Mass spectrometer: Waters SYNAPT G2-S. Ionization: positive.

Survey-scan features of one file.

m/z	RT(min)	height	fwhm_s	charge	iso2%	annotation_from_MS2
282.111	6.21	3.5e3	20	-	-
163.075	6.21	3.2e3	25	-	-
489.247	6.21	3.1e3	17	-	-
117.070	6.21	2.7e3	17	-	-
105.070	6.21	2.6e3	58	-	-
300.217	6.27	6.6e5	20	-	-
457.203	6.27	5.7e4	12	-	-
652.003	6.27	2.2e4	12	-	-
223.169	6.27	7.4e3	24	-	-
263.126	6.27	5.8e3	25	-	-
149.096	6.27	4.9e3	29	-	-
409.146	6.27	4.0e3	25	1	-
237.111	6.27	3.2e3	37	-	-
281.172	6.27	3.1e3	37	-	-
381.189	6.27	2.2e3	32	-	-
318.209	6.27	2.2e3	20	-	-
472.157	6.27	2.1e3	25	-	-
274.143	6.35	7.0e4	24	1	-
296.125	6.35	2.8e4	17	-	-
288.159	6.35	2.2e4	25	-	-
189.054	6.35	6.2e3	17	-	-
490.263	6.35	6.1e3	13	-	-
343.135	6.35	3.7e3	25	-	-
151.112	6.35	3.5e3	54	-	-
133.101	6.35	3.1e3	58	-	-
299.200	6.35	2.5e3	17	-	-
165.091	6.35	2.0e3	29	-	-
109.101	6.35	2.0e3	53	-	-
317.210	6.35	2.0e3	24	-	-
161.060	6.35	1.9e3	25	-	-
365.120	6.41	4.6e4	17	1	-
358.258	6.41	3.2e4	17	-	-
412.283	6.41	1.2e4	12	1	-
253.195	6.41	8.5e3	17	-	-
271.205	6.41	7.4e3	29	-	-
189.089	6.41	5.3e3	17	-	-
121.101	6.41	5.2e3	29	-	-
123.117	6.41	5.2e3	22	-	-
381.093	6.41	4.0e3	25	-	-
235.132	6.41	2.5e3	41	-	-
451.157	6.41	2.5e3	17	-	-
167.106	6.41	2.1e3	46	-	-
178.032	6.49	6.4e4	12	1	-
367.135	6.49	4.5e4	17	1	-
150.037	6.49	3.4e4	12	-	-
370.110	6.49	2.6e4	24	-	-
199.021	6.49	1.5e4	20	-	-
476.190	6.49	1.1e4	32	-	-
414.299	6.49	1.0e4	20	-	-
453.172	6.49	7.6e3	13	-	-
309.112	6.49	5.9e3	20	-	-
191.105	6.49	4.0e3	29	-	-
351.141	6.49	2.8e3	25	-	-
135.080	6.49	2.6e3	32	-	-
172.976	6.49	2.2e3	37	-	-
649.987	6.55	8.7e4	17	-	-
413.177	6.55	2.6e4	17	-	-
336.216	6.55	2.3e4	20	-	-
435.197	6.55	2.1e4	17	1	-
430.294	6.55	1.9e4	32	-	-
201.164	6.55	7.5e3	17	-	-
453.208	6.55	6.2e3	17	-	-
389.119	6.55	5.8e3	20	-	-
219.174	6.55	4.9e3	17	-	-
529.261	6.55	4.6e3	20	-	-
549.265	6.55	4.4e3	29	-	-
344.243	6.55	4.0e3	29	-	-
437.176	6.55	3.3e3	37	-	-
315.232	6.55	3.1e3	25	-	-
481.205	6.55	2.8e3	17	-	-
145.102	6.55	2.8e3	62	-	-
353.156	6.55	2.4e3	24	-	-
411.234	6.55	2.2e3	17	-	-
377.195	6.55	1.9e3	37	-	-
135.117	6.64	1.2e4	16	-	-
490.206	6.64	6.5e3	32	-	-
314.175	6.64	2.9e3	37	-	-
107.086	6.64	2.2e3	32	-	-
143.086	6.64	2.0e3	34	-	-
344.187	6.64	1.8e3	32	-	-
312.217	6.70	1.6e5	17	1	-
356.243	6.70	9.9e3	17	1	-
439.193	6.70	5.4e3	29	1	-
275.127	6.70	4.5e3	20	-	-
203.180	6.70	3.4e3	20	-	-
201.055	6.70	3.3e3	46	-	-
233.117	6.70	2.5e3	62	-	-
147.117	6.70	2.4e3	49	-	-
314.232	6.75	2.3e5	12	1	-
503.172	6.75	6.3e4	12	-	-
204.087	6.75	2.5e4	16	-	-
138.055	6.75	2.3e4	20	-	-
459.219	6.75	2.0e4	16	-	-
295.152	6.75	1.7e4	24	-	-
451.193	6.75	1.3e4	25	-	-
293.136	6.75	5.4e3	24	-	-
279.158	6.75	4.7e3	16	-	-
535.250	6.75	2.6e3	20	-	-
207.175	6.75	2.6e3	16	-	-
539.280	6.75	2.1e3	20	-	-
633.993	6.84	7.2e4	20	1	-
355.263	6.84	3.1e4	17	1	-
373.273	6.84	1.3e4	17	-	-
217.032	6.84	3.3e3	20	-	-
235.169	6.84	3.1e3	20	-	-
337.252	6.84	2.8e3	20	-	-
277.142	6.84	2.5e3	32	-	-
217.158	6.84	2.4e3	70	-	-
159.117	6.84	2.3e3	66	-	-
358.259	6.89	2.0e5	13	-	-
237.149	6.89	3.6e4	17	-	-
357.279	6.89	1.4e4	17	1	-
591.313	6.89	1.2e4	20	-	-
435.198	6.89	1.1e4	17	-	-
274.184	6.89	7.2e3	17	-	-
219.174	6.89	4.6e3	25	-	-
195.138	6.89	3.4e3	34	-	-
395.169	6.89	3.0e3	32	-	-
353.193	6.89	2.7e3	24	-	-
321.168	6.89	2.7e3	25	-	-
413.265	6.89	2.6e3	98	1	-
253.141	6.98	1.5e4	22	-	-
179.143	6.98	6.3e3	12	-	-
161.133	6.98	6.1e3	17	-	-
149.133	6.98	5.0e3	17	-	-
415.193	6.98	4.2e3	25	-	-
328.143	6.98	2.4e3	34	-	-
119.086	6.98	2.1e3	71	-	-
441.208	7.03	3.1e4	17	1	-
251.128	7.03	1.6e4	17	-	-
369.151	7.03	1.5e4	20	-	-
347.089	7.03	1.1e4	17	-	-
179.034	7.03	7.0e3	29	-	-
485.234	7.03	6.4e3	20	-	-
261.110	7.03	5.8e3	20	-	-
511.250	7.03	4.1e3	17	-	-
265.178	7.03	3.8e3	17	-	-
189.164	7.03	3.8e3	17	-	-
393.151	7.03	3.5e3	24	1	-
207.174	7.03	3.1e3	17	-	-
457.181	7.03	3.0e3	17	-	-
213.146	7.03	2.1e3	32	-	-
463.192	7.03	2.0e3	32	-	-
136.022	7.11	3.1e4	32	-	-
340.248	7.11	1.2e4	15	-	-
437.213	7.11	6.3e3	20	-	-
255.210	7.11	4.0e3	15	-	-
427.158	7.11	1.9e3	15	-	-
414.299	7.17	2.0e4	17	1	-
609.360	7.17	5.9e3	24	-	-
472.302	7.17	5.0e3	24	-	-
631.344	7.17	4.9e3	20	-	-
432.311	7.17	3.0e3	15	-	-
443.224	7.17	2.8e3	29	-	-
163.148	7.17	2.2e3	17	-	-
467.223	7.23	2.5e3	20	-	-
469.203	7.23	2.0e3	12	-	-
342.263	7.31	4.7e3	17	-	-
455.224	7.31	3.5e3	37	-	-
304.930	7.31	1.9e3	35	-	-
293.117	7.37	1.6e5	24	-	-
513.266	7.37	2.1e4	16	1	-
279.231	7.37	6.6e3	16	-	-
455.261	7.37	2.3e3	28	-	-
131.086	7.37	1.9e3	16	-	-
416.315	7.45	2.8e4	16	-	-	C26H42NO3+
465.207	7.45	3.4e3	12	-	-
469.239	7.45	2.2e3	33	1	-
355.263	7.45	1.8e3	16	-	-
288.289	7.51	9.0e4	12	-	-
515.281	7.51	9.9e3	25	-	-
419.203	7.51	3.2e3	20	-	-
147.117	7.51	2.5e3	16	-	-
495.254	7.51	2.1e3	25	-	-
537.301	7.59	3.0e3	15	-	-
449.249	7.64	3.2e3	16	1	-
493.276	7.64	3.1e3	16	-	-
251.127	7.70	2.5e3	31	-	-
350.254	7.84	1.9e3	23	-	-
100.957	8.05	3.6e3	129	-	-
258.279	8.05	3.0e3	28	-	-
359.239	8.24	1.5e4	13	1	-
241.177	8.30	7.4e3	23	-	-
139.988	8.30	6.1e3	137	1	39
124.965	8.30	2.0e3	88	-	-
332.331	8.38	2.7e4	16	-	-
402.357	8.38	4.9e3	13	-	-
115.964	8.38	2.4e3	127	-	-
365.135	8.71	3.4e4	16	1	-
395.239	8.71	5.0e3	13	-	-
381.108	8.71	3.9e3	32	-	-
335.219	8.71	1.8e3	12	-	-
335.125	8.77	1.8e5	20	-	-
313.235	8.77	5.5e3	21	-	-
149.023	8.77	4.5e3	16	-	-
579.352	8.77	1.8e3	25	-	-
705.418	8.85	7.6e3	13	-	-
683.405	8.85	3.7e3	13	-	-
522.303	8.85	2.9e3	23	-	-
691.393	8.85	2.6e3	13	-	-
536.643	8.85	2.2e3	16	-	-
617.366	8.90	1.3e4	20	-	-
661.393	8.90	7.5e3	17	-	-
595.354	8.90	7.4e3	20	-	-
625.354	8.90	6.1e3	28	-	-
603.341	8.90	3.2e3	23	-	-
485.288	8.98	1.5e4	15	-	-
537.302	8.98	3.0e3	17	-	-
226.159	9.04	3.7e3	25	-	-
639.406	9.10	1.9e4	15	-	-
683.432	9.10	9.0e3	12	1	-
283.224	9.10	8.9e3	15	-	-
327.251	9.10	6.6e3	15	-	-
634.450	9.10	5.6e3	20	-	-
699.407	9.10	3.6e3	12	-	-
507.328	9.10	3.2e3	12	-	-
678.476	9.10	2.8e3	15	-	-
375.250	9.18	3.1e3	17	-	-
363.249	9.18	2.5e3	13	-	-
550.429	9.18	2.4e3	20	-	-
331.224	9.18	2.2e3	20	-	-
419.276	9.18	2.0e3	17	-	-
350.266	9.24	8.3e3	13	-	-
311.125	9.24	3.2e3	21	-	-
282.279	9.24	3.1e3	13	-	-
297.240	9.32	2.3e4	13	1	-
341.266	9.32	9.2e3	17	-	-
228.232	9.32	3.7e3	17	-	-
473.344	9.38	7.1e3	17	-	-
429.317	9.38	3.3e3	20	-	-
403.244	9.46	3.4e3	12	-	-
171.149	9.46	1.9e3	93	-	-
170.097	9.51	6.6e3	243	-	-
399.307	9.51	1.8e3	28	1	-
279.093	9.51	1.8e3	268	-	-
311.255	9.57	4.8e4	15	1	-
355.281	9.57	1.7e4	15	1	-
327.229	9.57	4.7e3	15	-	-
371.255	9.57	2.7e3	17	-	-
337.235	9.65	1.3e4	33	-	-
144.102	9.65	4.8e3	89	1	-
353.209	9.65	2.0e3	25	-	-
256.264	9.65	1.9e3	17	-	-
282.221	9.71	1.1e4	12	1	-
270.279	9.71	8.3e3	16	-	-
282.279	9.71	7.5e3	16	-	-
522.594	9.71	2.0e3	12	-	-
325.271	9.85	1.0e4	15	1	-
273.094	9.93	2.3e3	240	-	-
361.146	9.93	1.9e3	240	-	-
369.296	9.98	1.2e4	16	-	-
413.322	9.98	4.9e3	20	-	-
217.105	9.98	4.0e3	252	1	-
385.271	9.98	2.6e3	20	-	-
457.347	9.98	2.3e3	25	-	-
173.079	10.04	3.9e3	243	-	-
317.120	10.04	3.1e3	243	-	-
215.125	10.26	2.5e3	243	1	-
273.167	10.26	2.0e3	235	-	-
339.287	10.45	2.9e3	20	-	-
393.296	10.59	9.1e3	13	-	-
429.240	10.59	2.7e3	20	1	-
610.182	10.86	9.0e3	12	1	40
631.110	10.86	6.0e3	16	1	48
457.270	10.97	2.9e3	20	1	-
441.296	10.97	2.3e3	33	1	-
125.108	12.63	1.9e3	230	-	-
557.092	12.71	1.0e4	15	1	39
229.141	12.71	4.0e3	248	1	-
536.164	12.71	4.0e3	20	1	-
375.213	12.71	2.0e3	243	-	-
124.087	13.18	2.2e4	28	1	-
102.128	13.18	6.3e3	20	-	-
103.956	13.24	8.8e3	20	-	-
144.982	13.24	4.7e3	32	-	-
105.954	13.24	3.7e3	53	-	-
146.980	13.24	2.1e3	20	-	-
125.082	13.29	3.7e3	239	-	-
128.143	13.29	3.1e3	20	-	-
213.112	13.29	3.0e3	24	-	-
371.162	13.29	2.9e3	17	1	-
148.087	13.29	2.8e3	24	-	-
387.136	13.29	2.5e3	17	-	-
230.140	13.37	1.3e4	17	-	-
247.166	13.37	8.3e3	20	-	-	C12H19N6+
158.964	13.37	7.0e3	24	-	-
165.114	13.37	4.4e3	24	-	-
194.118	13.37	3.9e3	20	-	-
750.783	13.37	3.4e3	25	-	-
189.113	13.37	2.9e3	28	-	-
166.086	13.37	1.9e3	28	-	-
336.193	13.37	1.9e3	25	-	-
139.988	13.43	8.1e4	12	-	-
131.930	13.51	6.1e3	13	-	-
184.885	13.51	5.3e3	13	1	-
241.884	13.51	2.6e3	13	-	-
156.890	13.51	2.5e3	13	-	-
113.964	13.71	2.0e4	36	-	-
137.988	13.76	2.1e4	32	1	-
141.959	13.76	8.0e3	41	-	-
142.966	13.76	3.6e3	39	-	-
262.857	13.76	2.9e3	31	-	-
126.972	13.84	4.7e3	39	-	-
117.935	13.84	3.4e3	47	-	-
112.956	13.84	3.4e3	52	-	-
159.957	13.84	3.3e3	47	-	-
114.971	13.84	3.1e3	44	-	-
167.917	13.84	2.7e3	63	-	-
191.940	13.84	2.4e3	47	-	-
172.977	13.84	2.3e3	39	-	-
131.951	13.84	1.9e3	39	-	-
190.933	13.90	7.3e3	55	-	-
236.939	13.90	4.2e3	55	-	-
130.967	13.90	3.5e3	47	-	-
208.944	13.90	3.2e3	52	-	-
275.888	13.90	1.8e3	32	-	-
181.933	13.90	1.8e3	55	-	-
209.939	14.11	1.8e3	71	1	-
